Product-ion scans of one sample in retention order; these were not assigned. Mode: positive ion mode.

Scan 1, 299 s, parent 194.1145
194.117 = 999, 135.040 = 125, 149.077 = 95, 133.071 = 81, 137.023 = 79, 164.151 = 70, 124.069 = 67, 169.965 = 63, 182.065 = 60, 157.076 = 53

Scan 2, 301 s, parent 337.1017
337.101 = 999, 177.015 = 105, 272.100 = 64, 312.008 = 58, 328.167 = 58, 319.265 = 57, 326.993 = 51, 173.094 = 46, 212.909 = 43, 222.948 = 41

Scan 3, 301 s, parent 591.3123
303.169 = 999, 343.164 = 964, 591.310 = 545, 180.098 = 519, 468.245 = 469, 466.236 = 246, 344.168 = 193, 164.073 = 120, 589.295 = 120, 304.007 = 117

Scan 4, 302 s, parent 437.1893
437.189 = 999, 401.300 = 101, 402.294 = 46, 413.223 = 44, 110.070 = 42, 420.325 = 37, 366.762 = 35, 178.929 = 33, 229.134 = 33, 389.225 = 33

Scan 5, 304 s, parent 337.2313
337.231 = 999, 196.086 = 89, 273.000 = 87, 301.110 = 84, 324.116 = 84, 335.226 = 77, 133.071 = 75, 280.742 = 75, 281.123 = 75, 327.701 = 72

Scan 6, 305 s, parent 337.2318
337.232 = 999, 314.927 = 164, 306.968 = 161, 126.096 = 157, 149.996 = 149, 197.066 = 130, 304.875 = 126, 186.968 = 122, 180.103 = 119, 308.906 = 119

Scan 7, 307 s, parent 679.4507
679.455 = 999, 536.553 = 107, 474.292 = 87, 344.002 = 82, 488.971 = 82, 675.864 = 82, 541.996 = 78, 630.410 = 78, 255.220 = 75, 269.166 = 75

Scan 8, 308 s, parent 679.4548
679.455 = 999, 184.074 = 59, 576.929 = 42, 448.019 = 40, 594.879 = 40, 184.104 = 38, 318.817 = 38, 561.105 = 38, 647.382 = 38, 415.395 = 37

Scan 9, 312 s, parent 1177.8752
357.276 = 999, 785.585 = 298, 358.279 = 229, 786.589 = 165, 375.286 = 99, 787.596 = 43, 359.281 = 38, 376.288 = 25, 175.148 = 24, 275.198 = 23

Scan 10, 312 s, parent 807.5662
415.277 = 999, 357.276 = 433, 433.286 = 357, 416.283 = 263, 449.252 = 230, 358.277 = 140, 434.294 = 115, 431.241 = 59, 807.557 = 50, 450.264 = 43

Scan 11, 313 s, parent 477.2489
449.252 = 999, 431.240 = 354, 467.261 = 208, 450.253 = 204, 413.227 = 120, 451.264 = 94, 467.223 = 85, 166.083 = 76, 426.246 = 66, 414.241 = 65

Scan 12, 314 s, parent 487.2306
162.111 = 999, 485.270 = 261, 447.224 = 174, 305.906 = 148, 426.199 = 124, 430.282 = 121, 290.859 = 117, 419.182 = 117, 426.161 = 117, 321.138 = 111

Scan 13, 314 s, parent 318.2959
318.296 = 999, 298.126 = 123, 311.984 = 111, 101.061 = 87, 283.275 = 87, 99.986 = 85, 301.288 = 82, 167.008 = 77, 222.060 = 77, 270.279 = 77

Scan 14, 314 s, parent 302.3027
302.302 = 999, 88.076 = 191, 99.986 = 90, 284.227 = 87, 268.919 = 81, 155.075 = 78, 251.119 = 75, 284.288 = 75, 285.059 = 72, 267.831 = 69

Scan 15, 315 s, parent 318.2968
318.294 = 999, 300.286 = 113, 282.277 = 91, 121.100 = 80, 238.225 = 73, 247.119 = 73, 300.235 = 73, 301.281 = 73, 252.117 = 71, 271.119 = 71

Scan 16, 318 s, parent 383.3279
383.327 = 999, 365.312 = 293, 203.179 = 109, 121.101 = 94, 367.289 = 94, 147.115 = 88, 381.290 = 88, 145.099 = 85, 163.145 = 82, 135.115 = 79

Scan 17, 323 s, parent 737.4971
737.494 = 999, 614.244 = 115, 144.002 = 100, 397.091 = 91, 619.032 = 91, 517.308 = 85, 563.519 = 85, 311.205 = 80, 420.279 = 80, 611.532 = 80

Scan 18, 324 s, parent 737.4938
737.493 = 999, 605.242 = 80, 291.735 = 76, 594.026 = 76, 410.054 = 73, 647.376 = 73, 373.055 = 71, 331.981 = 67, 362.055 = 67, 732.038 = 65

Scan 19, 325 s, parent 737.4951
737.493 = 999, 678.930 = 54, 175.150 = 44, 511.747 = 35, 608.198 = 29, 512.839 = 28, 733.884 = 27, 477.242 = 26, 676.198 = 26, 346.085 = 25

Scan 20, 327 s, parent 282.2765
282.276 = 999, 97.105 = 139, 129.089 = 111, 252.268 = 94, 271.150 = 86, 256.099 = 83, 136.936 = 81, 95.084 = 78, 205.169 = 78, 215.148 = 78

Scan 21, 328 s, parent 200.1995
200.199 = 999, 176.969 = 92, 176.078 = 83, 185.980 = 65, 107.047 = 55, 140.062 = 49, 176.895 = 49, 117.933 = 42, 186.997 = 37

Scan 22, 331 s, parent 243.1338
243.132 = 999, 203.107 = 104, 224.264 = 104, 130.061 = 88, 221.119 = 85, 176.033 = 75, 226.184 = 72, 209.960 = 57, 237.021 = 57, 194.947 = 53

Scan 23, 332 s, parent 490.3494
490.348 = 999, 419.181 = 232, 488.339 = 183, 162.111 = 153, 215.033 = 147, 165.090 = 144, 425.997 = 134, 487.283 = 124, 333.110 = 114, 277.942 = 111

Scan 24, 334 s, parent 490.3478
490.348 = 999, 442.197 = 209, 85.028 = 175, 162.115 = 147, 144.101 = 139, 441.198 = 108, 145.099 = 103, 161.189 = 101, 374.168 = 90, 467.966 = 88

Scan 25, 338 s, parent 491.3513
491.346 = 999, 236.236 = 871, 85.024 = 859, 489.342 = 604, 444.018 = 476, 184.075 = 464, 177.011 = 453, 455.032 = 418, 95.082 = 395, 120.000 = 395

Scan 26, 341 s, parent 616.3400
616.342 = 999, 245.934 = 774, 188.092 = 763, 247.932 = 630, 313.272 = 502, 393.971 = 466, 475.987 = 364, 532.302 = 364, 229.917 = 353, 477.988 = 323

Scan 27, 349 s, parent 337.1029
337.104 = 999, 335.220 = 79, 155.141 = 62, 313.216 = 60, 174.934 = 58, 107.084 = 52, 268.988 = 52, 261.063 = 50, 310.108 = 50, 319.191 = 48

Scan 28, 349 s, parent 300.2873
300.287 = 999, 270.274 = 307, 282.274 = 222, 221.143 = 90, 218.021 = 82, 291.719 = 77, 177.170 = 72, 291.053 = 72, 283.284 = 67, 259.164 = 62

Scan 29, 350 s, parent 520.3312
520.336 = 999, 184.071 = 570, 104.105 = 226, 86.095 = 105, 125.001 = 105, 517.335 = 85, 339.284 = 59, 163.007 = 42, 449.261 = 42, 165.092 = 40

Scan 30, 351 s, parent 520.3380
520.331 = 999, 184.071 = 886, 104.105 = 278, 125.001 = 109, 502.341 = 102, 105.108 = 89, 104.038 = 72, 194.862 = 68, 337.275 = 68, 291.894 = 59

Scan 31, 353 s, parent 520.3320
520.337 = 999, 184.073 = 703, 104.106 = 175, 517.335 = 76, 337.285 = 67, 124.995 = 59, 178.094 = 52, 502.319 = 52, 455.969 = 46, 326.945 = 40

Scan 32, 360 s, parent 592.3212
301.151 = 999, 180.101 = 398, 303.168 = 355, 299.136 = 254, 343.165 = 139, 302.154 = 118, 273.162 = 95, 466.236 = 82, 589.293 = 72, 304.174 = 61

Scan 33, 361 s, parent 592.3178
301.154 = 999, 303.169 = 303, 180.101 = 286, 302.156 = 210, 299.139 = 198, 343.162 = 118, 466.231 = 107, 592.318 = 105, 300.143 = 66, 273.158 = 59

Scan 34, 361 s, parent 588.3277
301.154 = 999, 303.169 = 426, 180.101 = 297, 299.138 = 295, 302.154 = 152, 466.232 = 119, 273.159 = 73, 343.166 = 66, 124.075 = 55, 214.043 = 45

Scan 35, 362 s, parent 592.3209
301.155 = 999, 303.170 = 409, 180.102 = 380, 299.136 = 234, 592.313 = 141, 302.155 = 123, 343.165 = 87, 304.173 = 83, 466.231 = 80, 273.160 = 63

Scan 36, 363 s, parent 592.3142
301.153 = 999, 303.167 = 443, 180.102 = 435, 299.140 = 276, 302.160 = 224, 304.168 = 119, 592.319 = 108, 343.161 = 98, 466.230 = 88, 300.140 = 53

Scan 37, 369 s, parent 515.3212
515.314 = 999, 459.245 = 835, 104.107 = 305, 313.272 = 251, 460.250 = 191, 491.280 = 181, 257.243 = 124, 461.251 = 124, 271.978 = 121, 407.852 = 121

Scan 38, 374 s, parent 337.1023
337.102 = 999, 194.987 = 95, 199.138 = 95, 105.069 = 92, 308.141 = 92, 123.088 = 88, 286.707 = 88, 296.117 = 85, 199.095 = 82, 318.932 = 82

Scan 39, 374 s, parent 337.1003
337.101 = 999, 180.099 = 160, 335.299 = 151, 98.982 = 115, 169.105 = 115, 335.229 = 115, 299.131 = 108, 172.140 = 102, 298.903 = 98, 181.102 = 95

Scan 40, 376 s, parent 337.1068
337.104 = 999, 312.121 = 97, 318.675 = 97, 217.133 = 86, 174.982 = 81, 307.066 = 78, 321.208 = 75, 242.923 = 67, 315.103 = 62, 320.671 = 62

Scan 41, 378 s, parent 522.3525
184.072 = 999, 522.350 = 847, 104.105 = 403, 339.291 = 229, 124.998 = 169, 341.304 = 129, 184.234 = 63, 186.072 = 63, 321.216 = 58, 357.243 = 57

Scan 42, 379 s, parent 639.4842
339.219 = 999, 639.484 = 966, 357.230 = 838, 375.241 = 434, 340.223 = 173, 358.234 = 158, 321.212 = 102, 376.245 = 98, 322.214 = 55, 359.230 = 21

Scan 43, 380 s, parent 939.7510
639.485 = 999, 640.489 = 424, 357.231 = 410, 339.220 = 387, 375.240 = 208, 345.236 = 116, 641.490 = 107, 321.210 = 92, 358.234 = 86, 340.222 = 74

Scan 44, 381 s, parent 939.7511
639.485 = 999, 357.230 = 363, 640.487 = 357, 339.219 = 340, 375.242 = 174, 641.492 = 86, 358.235 = 78, 340.221 = 77, 345.238 = 75, 321.210 = 57

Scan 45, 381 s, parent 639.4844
639.485 = 999, 339.220 = 822, 357.230 = 619, 375.243 = 324, 340.225 = 174, 321.210 = 174, 358.236 = 129, 376.245 = 76, 341.220 = 40, 375.170 = 24

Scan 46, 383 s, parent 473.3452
473.344 = 999, 471.318 = 119, 85.028 = 112, 470.326 = 75, 299.251 = 64, 84.037 = 61, 187.107 = 50, 315.157 = 50, 409.107 = 50, 429.242 = 50

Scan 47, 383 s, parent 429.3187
429.320 = 999, 427.352 = 86, 376.242 = 84, 277.154 = 67, 231.058 = 64, 326.659 = 64, 340.234 = 62, 358.229 = 57, 329.718 = 56, 124.076 = 51

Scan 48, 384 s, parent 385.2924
385.291 = 999, 357.224 = 87, 148.061 = 61, 375.233 = 54, 309.147 = 42, 95.086 = 41, 102.056 = 41, 229.183 = 41, 135.121 = 39, 82.945 = 38

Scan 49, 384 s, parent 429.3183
429.316 = 999, 375.936 = 125, 231.187 = 111, 243.122 = 92, 279.914 = 89, 290.098 = 81, 337.162 = 81, 127.036 = 79, 140.069 = 79, 407.220 = 79

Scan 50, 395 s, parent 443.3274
443.331 = 999, 289.184 = 149, 332.039 = 140, 138.068 = 105, 90.974 = 96, 85.031 = 93, 198.958 = 93, 270.916 = 93, 165.094 = 91, 230.126 = 91

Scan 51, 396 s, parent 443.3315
443.332 = 999, 165.088 = 67, 80.051 = 66, 426.306 = 64, 401.212 = 60, 323.378 = 56, 419.262 = 52, 177.161 = 49, 256.957 = 49, 355.222 = 49

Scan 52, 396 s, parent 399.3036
399.309 = 999, 317.208 = 128, 317.162 = 126, 365.323 = 104, 156.077 = 94, 379.748 = 90, 85.025 = 82, 119.083 = 82, 386.202 = 82, 376.959 = 77

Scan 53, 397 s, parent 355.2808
331.304 = 999, 131.087 = 922, 119.071 = 819, 336.208 = 819, 331.201 = 768, 228.062 = 743, 331.985 = 743, 99.044 = 717, 247.249 = 717, 299.200 = 717

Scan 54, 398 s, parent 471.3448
471.341 = 999, 371.255 = 127, 252.023 = 124, 184.076 = 113, 147.113 = 93, 229.073 = 89, 133.103 = 82, 215.098 = 82, 368.093 = 82, 433.212 = 82

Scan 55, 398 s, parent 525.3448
341.305 = 999, 525.347 = 390, 88.039 = 335, 421.276 = 287, 184.072 = 164, 508.302 = 157, 417.209 = 154, 509.401 = 154, 201.977 = 147, 269.279 = 147

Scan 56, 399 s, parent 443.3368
443.336 = 999, 398.385 = 137, 221.120 = 127, 375.174 = 124, 441.348 = 114, 441.298 = 104, 243.160 = 94, 269.265 = 84, 270.911 = 84, 85.101 = 80

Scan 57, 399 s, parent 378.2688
378.272 = 999, 175.818 = 602, 91.055 = 420, 98.975 = 409, 149.094 = 352, 313.675 = 329, 216.972 = 284, 366.757 = 284, 348.009 = 261, 253.947 = 216

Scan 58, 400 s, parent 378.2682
378.272 = 999, 359.344 = 263, 210.083 = 136, 150.114 = 132, 133.086 = 127, 304.188 = 115, 309.166 = 111, 367.684 = 107, 144.086 = 99, 337.199 = 99

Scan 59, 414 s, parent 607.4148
165.090 = 999, 431.391 = 367, 359.661 = 116, 405.149 = 116, 221.114 = 109, 373.237 = 109, 589.435 = 109, 232.129 = 105, 327.214 = 95, 111.117 = 88

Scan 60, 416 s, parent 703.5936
184.072 = 999, 124.997 = 53, 566.549 = 46, 94.073 = 45, 347.045 = 45, 244.034 = 40, 258.938 = 39, 310.305 = 39, 353.219 = 36, 249.115 = 35

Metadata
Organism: Homo sapiens
Mass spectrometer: impact
Clinical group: healthy
Extract: ethanol-water (9:1)
Method: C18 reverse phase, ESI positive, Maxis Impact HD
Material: feces
Time: day 2
Project: Malawi Legume Study
Tags: Stool, metabolomics
Repository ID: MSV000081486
